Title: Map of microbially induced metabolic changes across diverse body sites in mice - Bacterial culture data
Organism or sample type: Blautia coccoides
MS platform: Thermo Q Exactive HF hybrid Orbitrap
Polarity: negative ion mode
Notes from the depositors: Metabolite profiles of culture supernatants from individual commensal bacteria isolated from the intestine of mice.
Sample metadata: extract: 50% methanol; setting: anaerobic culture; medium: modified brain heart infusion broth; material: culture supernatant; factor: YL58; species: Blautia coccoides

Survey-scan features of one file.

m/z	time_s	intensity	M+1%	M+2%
295.090	192	2.8e4	-	-
181.939	192	2.6e4	-	-
160.061	192	2.2e4	-	-
334.101	192	2.0e4	12	-
375.139	192	1.3e4	-	-
147.029	192	1.3e4	-	-
84.990	193	8.6e4	-	-
184.934	193	6.3e4	9	-
124.001	193	5.9e4	-	-
169.025	193	2.9e4	-	-
137.891	193	2.2e4	-	-
138.019	193	2.1e4	-	-
191.007	193	1.9e4	-	-
151.996	193	1.6e4	-	-
137.024	193	1.5e4	-	-
199.058	193	1.4e4	-	-
192.928	193	1.1e4	-	-
132.900	194	3.2e4	-	-
133.014	194	1.7e4	-	-
125.024	194	1.6e4	-	-
146.927	194	1.6e4	-	-
136.051	194	1.4e4	-	-
74.962	194	1.3e4	-	-
139.944	194	1.0e5	-	-
135.894	194	8.2e4	-	-
165.055	194	6.4e4	-	-
110.036	194	4.3e4	-	-
471.171	195	2.8e4	-	-
311.048	195	2.7e4	-	-
144.891	195	1.5e4	-	-
117.919	196	1.0e5	-	-
312.835	196	8.6e4	22	7
244.848	196	6.6e4	-	-
201.858	196	4.7e4	-	-
173.925	196	4.3e4	-	-
100.952	196	4.1e4	-	-
236.816	196	3.6e4	-	-
146.927	196	3.0e4	-	-
333.092	196	2.8e4	-	-
194.905	196	2.7e4	-	-
246.846	196	2.4e4	-	-
235.819	196	2.4e4	-	-
297.732	196	2.3e4	-	-
251.921	196	2.2e4	-	-
128.928	196	2.1e4	-	-
363.103	196	2.0e4	-	-
295.735	196	1.9e4	-	-
361.087	196	1.7e4	20	-
129.936	196	1.4e4	-	-
232.824	196	1.3e4	-	-
245.848	196	1.3e4	-	-
199.850	196	1.2e4	-	-
299.729	196	1.2e4	-	-
442.911	196	1.2e4	-	-
202.856	196	1.2e4	-	-
202.881	196	1.1e4	-	-
214.108	197	4.5e4	12	-
100.915	197	3.5e4	-	-
102.937	197	3.2e4	-	-
244.849	197	2.4e4	-	-
198.864	197	2.1e4	-	-
59.013	197	1.4e4	-	-
202.108	197	1.3e4	-	-
280.079	197	1.1e4	-	-
83.025	197	5.8e4	-	-
195.050	197	2.2e4	-	-
182.988	197	2.0e4	-	-
500.782	197	1.4e4	-	-
68.014	198	1.1e5	-	-
100.914	198	3.5e4	-	-
100.952	198	3.1e4	-	-
115.943	198	2.5e4	-	-
469.156	198	2.4e4	21	-
144.955	198	1.6e4	-	-
343.138	198	1.3e4	-	-
310.103	199	2.2e4	-	-
198.808	199	1.4e4	-	-
309.108	199	3.6e4	-	-
73.029	199	2.6e4	-	-
230.102	201	2.4e4	-	-
182.006	201	2.2e4	-	-
261.064	201	2.0e4	-	-
455.140	201	1.7e4	-	-
229.028	201	1.6e4	-	-
229.118	201	1.1e4	-	-
218.102	202	1.1e5	-	-
293.074	202	3.9e4	13	-
279.059	202	3.5e4	-	-
263.102	202	2.8e4	16	-
100.952	202	2.7e4	-	-
250.107	202	1.5e4	-	-
219.076	202	1.5e4	-	-
332.085	202	1.3e4	-	-
451.182	202	1.2e4	-	-
243.043	202	1.7e4	-	-
437.166	202	1.4e4	-	-
167.082	202	1.1e4	-	-
318.069	203	1.3e4	-	-
201.801	204	6.1e4	-	-
167.055	204	2.0e4	-	-
100.952	205	2.7e4	-	-
115.944	205	2.0e4	-	-
325.139	205	1.3e4	-	-
144.955	205	1.2e4	-	-
109.999	207	3.0e4	-	-
135.031	207	2.3e4	-	-
250.071	207	1.7e4	-	-
281.074	207	1.2e4	-	-
329.134	207	5.3e4	-	-
121.981	207	4.0e4	-	-
181.071	207	1.5e4	-	-
103.040	208	8.0e4	-	-
243.097	208	5.5e4	9	-
107.956	208	2.0e4	-	-
209.066	208	1.9e4	-	-
118.926	208	1.2e4	-	-
212.056	209	3.7e4	-	-
157.025	209	3.2e4	-	-
170.045	209	1.1e4	-	-
258.097	210	9.6e4	12	-
226.829	210	5.9e4	-	-
224.803	210	4.2e4	-	-
289.742	210	1.4e4	-	-
158.045	210	1.7e4	-	-
287.745	210	1.5e4	-	-
380.712	210	1.3e4	-	-
144.045	211	2.1e4	-	-
226.801	211	1.5e4	-	-
344.006	211	1.2e4	-	-
266.063	212	3.9e4	-	-
189.033	212	2.5e4	-	-
351.079	212	1.2e4	-	-
276.111	212	1.1e4	-	-
240.134	213	1.0e5	10	-
59.996	213	2.2e4	-	-
286.140	213	1.3e4	-	-
273.901	213	1.1e4	-	-
160.061	213	5.0e4	-	-
195.811	213	3.6e4	-	-
98.949	213	2.5e4	-	-
274.119	213	1.9e4	21	-
329.074	213	1.1e4	-	-
96.960	214	5.0e4	-	-
89.040	214	1.8e4	-	-
243.080	214	1.6e4	-	-
346.103	214	1.2e4	-	-
100.926	215	4.0e4	-	-
124.954	215	3.0e4	-	-
129.019	216	9.6e4	-	-
89.040	216	1.7e4	-	-
115.897	216	1.3e4	-	-
85.029	216	1.2e4	-	-
245.059	216	6.6e4	9	-
93.009	216	2.0e4	-	-
220.064	216	1.6e4	-	-
145.931	217	1.4e4	-	-
157.931	217	1.1e4	-	-
97.931	218	1.9e4	-	-
203.049	218	1.8e4	-	-
174.076	218	3.6e4	-	-
100.952	218	1.9e4	-	-
107.025	220	3.6e4	-	-
318.108	220	2.6e4	-	-
379.134	221	8.2e4	13	-
267.059	221	7.8e4	8	-
102.019	221	5.8e4	-	-
272.103	221	4.1e4	-	-
258.108	221	3.3e4	-	-
306.069	221	3.0e4	-	-
174.040	221	2.8e4	-	-
222.810	221	2.6e4	-	-
155.082	221	2.4e4	-	-
221.053	221	2.3e4	-	-
311.085	221	2.3e4	-	-
373.171	221	2.2e4	-	-
241.080	221	1.7e4	-	-
333.998	221	1.6e4	-	-
353.155	221	1.4e4	-	-
226.064	221	1.4e4	-	-
422.116	221	1.4e4	-	-
286.014	221	1.3e4	-	-
415.043	221	1.3e4	-	-
235.048	221	1.2e4	-	-
189.949	221	1.1e4	-	-
209.069	221	1.1e4	-	-
94.004	221	9.0e4	-	-
399.150	221	4.1e4	14	-
284.088	221	2.6e4	-	-
298.996	221	2.6e4	-	-
100.914	221	2.1e4	-	-
200.069	221	1.8e4	-	-
257.030	221	1.7e4	-	-
265.075	221	1.5e4	-	-
351.104	221	1.4e4	-	-
236.092	222	6.3e4	14	-
138.055	222	1.4e4	-	-
224.936	222	1.1e4	-	-
250.950	223	8.8e4	6	-
236.041	223	4.9e4	15	-
173.007	223	2.2e4	-	-
231.043	223	1.3e4	-	-
155.034	223	7.0e4	-	-
152.023	223	4.2e4	-	-
59.013	223	1.8e4	-	-
108.020	223	1.4e4	-	-
196.072	223	1.4e4	-	-
398.101	223	1.2e4	-	-
217.029	224	4.8e4	-	-
89.008	224	2.4e4	-	-
155.951	224	1.8e4	-	-
337.958	224	1.5e4	-	-
263.039	224	1.4e4	-	-
306.093	225	4.6e4	-	-
296.955	225	2.2e4	-	-
119.036	225	2.0e4	-	-
157.872	225	1.9e4	-	-
225.914	225	1.6e4	-	-
255.071	225	1.5e4	-	-
116.035	225	8.2e4	-	-
113.024	225	6.4e4	-	-
206.048	225	3.3e4	-	-
219.013	225	2.2e4	-	-
158.900	226	7.9e4	7	-
222.810	226	4.5e4	-	-
91.028	226	2.5e4	-	-
303.920	226	1.3e4	-	-
174.022	227	1.8e4	-	-
367.149	227	1.3e4	-	-
245.059	228	6.8e4	-	-
231.076	228	2.7e4	13	-
215.103	229	5.6e4	7	-
89.009	229	3.0e4	-	-
285.054	229	1.6e4	-	-
247.108	229	1.5e4	-	-
171.040	229	1.1e4	-	-
143.034	230	9.8e4	7	-
249.807	230	2.8e4	-	-
151.947	230	1.3e4	-	-
247.075	230	1.2e4	-	-
93.009	230	7.4e4	-	-
182.874	230	3.5e4	-	-
269.853	230	1.5e4	-	-
93.045	231	1.1e5	4	-
230.066	231	3.4e4	-	-
267.856	231	2.6e4	-	-
309.173	231	1.9e4	-	-
70.030	231	1.3e4	-	-
159.077	232	9.5e4	-	-
270.941	232	3.3e4	-	-
129.016	233	4.4e4	-	-
89.040	233	2.9e4	-	-
222.810	233	6.1e4	-	-
299.033	233	2.4e4	-	-
300.119	233	1.2e4	-	-
256.093	234	6.8e4	-	-
176.874	234	3.4e4	-	-
325.118	234	3.0e4	-	-
290.862	234	3.0e4	-	-
156.066	234	2.7e4	-	-
227.959	234	1.1e4	-	-
293.178	235	3.1e4	-	-
278.980	235	1.4e4	-	-
246.064	235	1.2e4	-	-
182.874	236	4.8e4	-	-
155.906	236	4.6e4	-	-
262.833	236	3.4e4	-	-
121.913	236	1.8e4	-	-
97.968	236	1.2e4	-	-
206.854	236	7.7e4	-	-
229.860	236	5.6e4	-	-
183.847	236	4.0e4	-	-
203.905	236	3.2e4	-	-
245.817	236	2.9e4	-	-
285.840	236	2.8e4	-	-
185.845	236	2.5e4	-	-
268.822	236	2.4e4	-	-
239.827	236	2.3e4	-	-
200.881	236	2.2e4	-	-
211.091	236	2.1e4	-	-
196.097	236	2.1e4	-	-
274.857	236	2.1e4	-	-
313.868	236	1.9e4	-	-
201.876	236	1.8e4	-	-
183.885	236	1.7e4	-	-
169.989	236	1.6e4	-	-
208.851	236	1.6e4	-	-
186.903	236	1.5e4	-	-
343.081	236	1.3e4	-	-
272.997	236	1.3e4	-	-
265.828	236	1.2e4	-	-
201.926	236	1.2e4	-	-
197.886	236	1.1e4	-	-
259.901	236	1.1e4	-	-
179.879	237	2.2e4	-	-
214.934	237	1.8e4	-	-
251.851	237	1.1e4	-	-
114.056	238	1.0e5	4	-
184.072	238	5.9e4	-	-
276.053	238	5.1e4	-	-
260.020	238	3.1e4	-	-
291.957	238	2.8e4	-	-
372.095	238	1.6e4	-	-
304.046	238	1.3e4	-	-
222.810	238	6.4e4	-	-
216.087	238	4.4e4	-	-
157.871	238	2.9e4	-	-
316.897	238	2.8e4	-	-
238.032	238	2.4e4	-	-
318.894	238	1.7e4	-	-
264.086	238	1.4e4	-	-
249.991	238	1.2e4	-	-
128.071	238	1.1e4	-	-
187.072	239	7.6e4	-	-
265.147	239	7.2e4	11	-
157.871	239	4.1e4	-	-
143.046	239	3.2e4	-	-
146.982	239	2.7e4	-	-
453.270	239	1.1e4	-	-
113.035	240	6.6e4	-	-
193.071	240	1.6e4	-	-
354.871	240	1.5e4	-	-
229.118	240	1.4e4	-	-
352.874	240	1.4e4	-	-
232.974	240	1.3e4	-	-
249.807	241	6.2e4	-	-
157.872	241	5.0e4	-	-
201.037	241	4.8e4	-	-
292.081	241	3.3e4	-	-
184.061	241	3.2e4	-	-
247.108	241	2.3e4	-	-
334.103	241	1.4e4	-	-
256.936	241	1.3e4	-	-
93.009	241	1.1e4	-	-
318.736	241	6.6e4	-	-
229.951	241	6.4e4	-	-
132.867	241	5.4e4	-	-
146.045	241	5.3e4	-	-
118.924	241	4.0e4	-	-
131.034	241	3.4e4	-	-
193.815	241	2.9e4	-	-
248.059	241	2.4e4	-	-
145.061	241	2.2e4	-	-
134.865	241	2.1e4	-	-
226.829	241	1.9e4	-	-
320.124	241	1.8e4	-	-
339.118	241	1.8e4	-	-
255.821	241	1.7e4	-	-
178.920	241	1.7e4	-	-
250.090	241	1.6e4	-	-
257.818	241	1.4e4	-	-
224.802	242	9.7e4	-	-
155.046	242	7.4e4	-	-
244.967	242	6.4e4	10	-
312.192	242	6.3e4	14	-
226.801	242	3.3e4	-	-
134.864	242	3.2e4	-	-
241.973	242	2.6e4	-	-
244.849	242	2.5e4	-	-
155.951	242	2.4e4	-	-
387.164	242	2.3e4	-	-
246.847	242	2.2e4	-	-
97.931	242	2.2e4	-	-
173.962	242	2.1e4	-	-
145.931	242	2.0e4	-	-
102.056	242	2.0e4	-	-
213.888	242	1.8e4	-	-
285.063	242	1.6e4	-	-
157.967	242	1.4e4	-	-
272.981	242	1.3e4	-	-
228.798	242	1.3e4	-	-
136.862	242	1.2e4	-	-
364.150	242	1.1e4	-	-
257.113	243	5.0e4	12	-
127.051	243	4.5e4	-	-
183.040	243	3.8e4	-	-
219.076	243	2.8e4	-	-
310.095	243	1.9e4	-	-
241.043	243	1.7e4	-	-
352.150	243	1.7e4	-	-
226.799	243	1.7e4	-	-
283.092	243	1.2e4	-	-
139.051	243	1.1e4	-	-
107.025	243	3.2e4	-	-
275.064	243	1.5e4	-	-
292.093	243	1.5e4	-	-
314.134	243	1.3e4	-	-
244.082	244	2.8e4	-	-
108.935	244	2.1e4	-	-
172.985	244	1.2e4	-	-
201.087	246	3.4e4	-	-
121.051	246	1.6e4	-	-
439.218	246	1.6e4	-	-
215.066	246	1.1e4	-	-
212.038	248	8.3e4	7	-
182.990	248	5.4e4	-	-
295.066	248	2.6e4	-	-
168.066	248	2.3e4	-	-
136.985	248	2.0e4	-	-
212.056	248	1.6e4	-	-
287.745	248	1.5e4	-	-
